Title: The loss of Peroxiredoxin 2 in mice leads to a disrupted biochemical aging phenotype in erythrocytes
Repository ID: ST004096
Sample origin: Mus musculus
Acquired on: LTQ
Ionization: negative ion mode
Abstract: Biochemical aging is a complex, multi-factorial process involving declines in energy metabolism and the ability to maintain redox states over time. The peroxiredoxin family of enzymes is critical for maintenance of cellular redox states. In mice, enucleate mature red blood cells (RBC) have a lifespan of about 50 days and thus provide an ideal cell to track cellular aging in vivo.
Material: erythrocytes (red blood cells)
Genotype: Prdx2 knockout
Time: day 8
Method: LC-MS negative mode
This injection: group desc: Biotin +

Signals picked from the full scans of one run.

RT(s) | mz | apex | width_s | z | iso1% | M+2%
317 | 154.1 | 3.0e4 | 2 | - | - | -
317 | 357.2 | 3.0e4 | 2 | - | - | -
317 | 512.6 | 2.9e4 | 2 | - | - | -
317 | 329.3 | 2.7e4 | 2 | - | - | -
317 | 371.1 | 2.5e4 | 3 | - | - | -
317 | 195.4 | 2.2e4 | 4 | - | - | -
317 | 449.4 | 2.1e4 | 2 | - | - | -
317 | 515.3 | 1.9e4 | 3 | - | - | -
317 | 406.3 | 1.9e4 | 4 | - | - | -
317 | 352.5 | 1.8e4 | 2 | - | - | -
317 | 378.3 | 1.6e4 | 2 | - | - | -
317 | 424.1 | 1.5e4 | 2 | - | - | -
318 | 310.4 | 6.4e4 | 2 | - | - | -
318 | 113.1 | 3.2e4 | 24 | - | - | -
318 | 513.5 | 2.4e4 | 3 | - | - | -
318 | 401.2 | 1.8e4 | 4 | - | - | -
318 | 338.9 | 1.7e5 | 4 | - | - | -
318 | 277.2 | 1.5e5 | 2 | 1 | 21 | -
318 | 299.3 | 1.1e5 | 2 | - | - | -
318 | 338.3 | 3.5e4 | 5 | - | - | -
318 | 341.1 | 2.9e4 | 3 | 1 | 25 | -
318 | 501.2 | 1.9e4 | 3 | - | - | -
318 | 517.4 | 1.5e4 | 5 | - | - | -
318 | 399.1 | 5.6e4 | 2 | - | - | -
318 | 359.3 | 4.0e4 | 2 | - | - | -
318 | 360.3 | 1.8e4 | 2 | - | - | -
318 | 404.3 | 1.5e4 | 5 | - | - | -
319 | 409.4 | 5.6e4 | 3 | 1 | 36 | 22
319 | 383.1 | 4.0e4 | 3 | - | - | -
319 | 311.2 | 2.3e5 | 2 | 1 | 22 | 9
319 | 385.1 | 2.1e5 | 1 | 1 | 19 | -
319 | 372.8 | 8.8e4 | 2 | 1 | 24 | 14
319 | 364.3 | 1.7e4 | 2 | - | - | -
319 | 355.3 | 1.6e4 | 2 | - | - | -
319 | 233.2 | 1.5e4 | 4 | 1 | 21 | -
320 | 324.4 | 3.8e4 | 2 | - | - | -
320 | 275.4 | 1.8e4 | 2 | - | - | -
320 | 421.3 | 7.0e4 | 1 | 1 | 37 | -
320 | 321.3 | 3.7e4 | 1 | - | - | -
320 | 239.3 | 3.6e4 | 3 | - | - | -
320 | 467.5 | 3.4e4 | 3 | - | - | -
320 | 423.3 | 3.1e4 | 3 | - | - | -
320 | 456.2 | 2.4e4 | 4 | - | - | -
321 | 254.4 | 1.3e7 | 1 | 1 | 14 | 2
321 | 253.5 | 3.8e6 | 1 | - | - | -
321 | 252.6 | 1.1e6 | 1 | - | - | -
321 | 509.3 | 5.2e5 | 1 | 1 | 20 | 1
321 | 508.3 | 3.5e5 | 1 | - | - | -
321 | 251.6 | 2.0e5 | 1 | - | - | -
321 | 300.2 | 1.5e5 | 1 | - | - | -
321 | 299.4 | 1.3e5 | 1 | - | - | -
321 | 507.2 | 1.2e5 | 2 | - | - | -
321 | 468.1 | 7.2e4 | 1 | 1 | 34 | -
321 | 250.5 | 4.2e4 | 3 | - | - | -
321 | 506.2 | 2.5e4 | 2 | - | - | -
321 | 372.4 | 2.4e4 | 6 | - | - | -
321 | 314.3 | 2.3e4 | 2 | - | - | -
321 | 505.5 | 2.0e4 | 2 | - | - | -
321 | 291.3 | 1.4e5 | 2 | 1 | 25 | -
321 | 352.7 | 1.3e5 | 1 | - | - | -
321 | 482.2 | 6.1e4 | 2 | - | - | -
321 | 481.3 | 4.2e4 | 2 | - | - | -
321 | 273.1 | 2.4e4 | 3 | - | - | -
321 | 438.3 | 1.7e4 | 2 | - | - | -
321 | 227.3 | 1.8e6 | 1 | 1 | 14 | 2
321 | 440.4 | 1.5e4 | 6 | - | - | -
321 | 455.4 | 1.5e4 | 9 | - | - | -
321 | 497.4 | 1.5e4 | 2 | - | - | -
322 | 277.3 | 1.9e5 | 1 | 1 | 20 | -
322 | 106.3 | 4.8e4 | 11 | - | - | -
322 | 373.1 | 2.6e4 | 2 | - | - | -
322 | 653.4 | 2.2e4 | 1 | - | - | -
322 | 217.0 | 1.7e4 | 2 | - | - | -
322 | 301.3 | 2.1e5 | 2 | - | - | -
323 | 325.3 | 2.9e5 | 2 | 1 | 20 | -
323 | 386.7 | 8.0e4 | 2 | 1 | 17 | -
323 | 106.1 | 1.8e4 | 6 | - | - | -
323 | 354.9 | 1.7e4 | 6 | - | - | -
323 | 323.3 | 1.7e4 | 4 | - | - | -
323 | 385.6 | 1.6e4 | 1 | - | - | -
323 | 764.4 | 1.5e4 | 2 | 1 | 42 | -
323 | 293.3 | 3.1e4 | 6 | - | - | -
323 | 544.2 | 6.6e4 | 2 | 1 | 37 | 9
323 | 759.6 | 2.4e4 | 6 | - | - | -
323 | 453.4 | 2.2e4 | 3 | - | - | -
323 | 454.6 | 1.5e4 | 8 | - | - | -
324 | 253.3 | 5.6e5 | 2 | - | - | -
324 | 366.9 | 5.4e4 | 3 | 1 | 28 | -
324 | 429.4 | 5.3e4 | 7 | - | - | -
324 | 489.3 | 2.0e4 | 3 | - | - | -
324 | 402.4 | 1.6e4 | 4 | - | - | -
324 | 305.3 | 9.6e4 | 3 | - | - | -
324 | 271.3 | 3.2e4 | 3 | - | - | -
324 | 366.7 | 6.6e4 | 3 | - | - | -
324 | 270.4 | 4.5e4 | 2 | - | - | -
324 | 653.3 | 3.2e4 | 2 | - | - | -
324 | 309.2 | 1.7e4 | 2 | - | - | -
324 | 189.3 | 1.6e4 | 3 | - | - | -
325 | 241.3 | 9.2e5 | 3 | 1 | 16 | -
325 | 830.4 | 2.7e5 | 8 | - | - | -
325 | 327.3 | 1.1e5 | 2 | 1 | 28 | -
325 | 372.7 | 2.0e4 | 3 | - | - | -
325 | 425.2 | 1.5e4 | 3 | - | - | -
325 | 481.3 | 3.9e5 | 1 | 1 | 35 | 10
325 | 343.2 | 4.5e4 | 2 | 1 | 36 | -
325 | 349.3 | 4.1e4 | 2 | 1 | 22 | -
325 | 394.5 | 2.9e4 | 3 | - | - | -
325 | 287.1 | 1.5e4 | 3 | - | - | -
326 | 303.3 | 1.1e6 | 1 | 1 | 22 | -
326 | 279.3 | 6.4e5 | 2 | 1 | 21 | -
326 | 339.3 | 2.0e5 | 2 | 1 | 24 | 11
326 | 400.7 | 6.4e4 | 2 | 1 | 19 | -
326 | 809.5 | 5.5e4 | 7 | - | - | -
326 | 394.2 | 5.0e4 | 2 | 1 | 30 | -
326 | 348.6 | 2.2e4 | 1 | - | - | -
326 | 517.4 | 1.9e4 | 3 | - | - | -
326 | 396.4 | 1.6e4 | 3 | - | - | -
326 | 397.3 | 1.5e4 | 2 | - | - | -
326 | 831.4 | 1.6e5 | 10 | - | - | -
326 | 330.6 | 5.1e4 | 4 | - | - | -
326 | 439.3 | 2.9e4 | 3 | 1 | 41 | -
326 | 430.4 | 2.5e4 | 7 | - | - | -
326 | 321.3 | 2.3e4 | 2 | - | - | -
327 | 345.4 | 2.8e5 | 15 | - | - | -
327 | 315.2 | 1.7e4 | 4 | - | - | -
327 | 267.3 | 9.1e4 | 2 | 1 | 26 | -
327 | 810.4 | 2.7e4 | 8 | - | - | -
327 | 471.3 | 2.0e4 | 2 | - | - | -
327 | 329.4 | 5.4e4 | 3 | - | - | -
327 | 380.7 | 3.1e4 | 4 | - | - | -
327 | 378.5 | 1.8e4 | 4 | - | - | -
328 | 286.5 | 9.1e5 | 2 | 1 | 17 | -
328 | 489.3 | 1.7e5 | 2 | 1 | 29 | 16
328 | 288.9 | 4.4e4 | 2 | - | - | -
328 | 406.5 | 2.2e4 | 6 | - | - | -
328 | 378.2 | 1.9e4 | 3 | - | - | -
328 | 285.6 | 3.0e5 | 2 | - | - | -
328 | 221.3 | 6.7e4 | 2 | - | - | -
328 | 332.4 | 5.8e4 | 10 | - | - | -
328 | 284.4 | 5.4e4 | 2 | - | - | -
328 | 229.3 | 3.8e4 | 2 | 1 | 26 | -
328 | 522.3 | 2.2e4 | 2 | - | - | -
328 | 542.0 | 1.9e4 | 1 | - | - | -
329 | 808.4 | 1.0e5 | 8 | - | - | -
329 | 305.3 | 7.1e4 | 2 | - | - | -
329 | 198.1 | 4.7e4 | 68 | - | - | -
329 | 402.3 | 3.0e4 | 2 | - | - | -
329 | 300.3 | 2.3e4 | 3 | - | - | -
329 | 811.4 | 2.2e4 | 2 | - | - | -
329 | 381.4 | 2.1e4 | 5 | - | - | -
329 | 555.6 | 1.8e4 | 2 | - | - | -
329 | 314.5 | 1.5e4 | 1 | - | - | -
329 | 255.3 | 1.1e7 | 2 | 1 | 17 | 2
329 | 473.4 | 1.4e6 | 1 | 1 | 29 | 5
329 | 511.0 | 4.3e5 | 2 | - | - | -
329 | 301.1 | 1.4e5 | 2 | 1 | 23 | -
329 | 468.5 | 3.9e4 | 2 | - | - | -
329 | 509.3 | 3.1e4 | 3 | - | - | -
329 | 533.5 | 2.5e4 | 2 | - | - | -
329 | 469.4 | 2.0e4 | 3 | - | - | -
329 | 727.7 | 1.7e4 | 1 | - | - | -
329 | 534.6 | 1.8e5 | 2 | 1 | 25 | -
329 | 106.4 | 4.7e4 | 4 | - | - | -
329 | 175.1 | 2.4e4 | 24 | - | - | -
329 | 876.8 | 2.4e4 | 2 | - | - | -
329 | 469.0 | 2.1e4 | 3 | - | - | -
330 | 598.0 | 2.6e4 | 3 | - | - | -
330 | 588.6 | 2.0e4 | 5 | 1 | 30 | -
330 | 396.4 | 1.6e4 | 4 | - | - | -
331 | 445.4 | 1.5e5 | 15 | 1 | 39 | -
331 | 232.3 | 1.2e5 | 2 | 1 | 17 | 7
331 | 422.8 | 1.5e4 | 3 | - | - | -
331 | 281.3 | 1.5e6 | 2 | 1 | 19 | -
331 | 403.4 | 9.1e4 | 15 | - | - | -
331 | 559.5 | 5.0e4 | 7 | - | - | -
331 | 243.2 | 2.3e4 | 3 | - | - | -
331 | 718.6 | 2.0e4 | 7 | - | - | -
331 | 562.7 | 1.7e4 | 2 | 1 | 44 | -
331 | 392.6 | 1.5e4 | 11 | - | - | -
331 | 179.1 | 1.5e4 | 29 | - | - | -
332 | 269.3 | 4.5e5 | 2 | 1 | 22 | -
332 | 331.3 | 2.3e5 | 7 | - | - | -
332 | 759.6 | 4.3e4 | 11 | 1 | 65 | -
332 | 620.6 | 2.1e4 | 7 | - | - | -
332 | 328.3 | 1.5e4 | 2 | - | - | -
332 | 351.3 | 2.2e5 | 3 | 1 | 28 | 7
332 | 359.3 | 3.0e4 | 2 | 1 | 34 | -
332 | 647.7 | 1.8e4 | 7 | - | - | -
332 | 517.5 | 1.8e4 | 9 | - | - | -
332 | 302.5 | 4.6e5 | 2 | 1 | 18 | -
332 | 246.2 | 4.7e4 | 2 | 1 | 19 | -
332 | 347.4 | 3.0e4 | 15 | - | - | -
332 | 459.4 | 1.8e4 | 3 | 1 | 47 | -
333 | 717.5 | 2.9e4 | 13 | - | - | -
333 | 447.5 | 2.7e4 | 14 | - | - | -
333 | 364.3 | 1.8e4 | 1 | - | - | -
333 | 883.9 | 1.6e4 | 3 | - | - | -
333 | 806.4 | 1.3e5 | 6 | 1 | 54 | -
333 | 307.4 | 1.9e4 | 3 | 1 | 35 | -
334 | 248.3 | 1.0e5 | 2 | 1 | 19 | 6
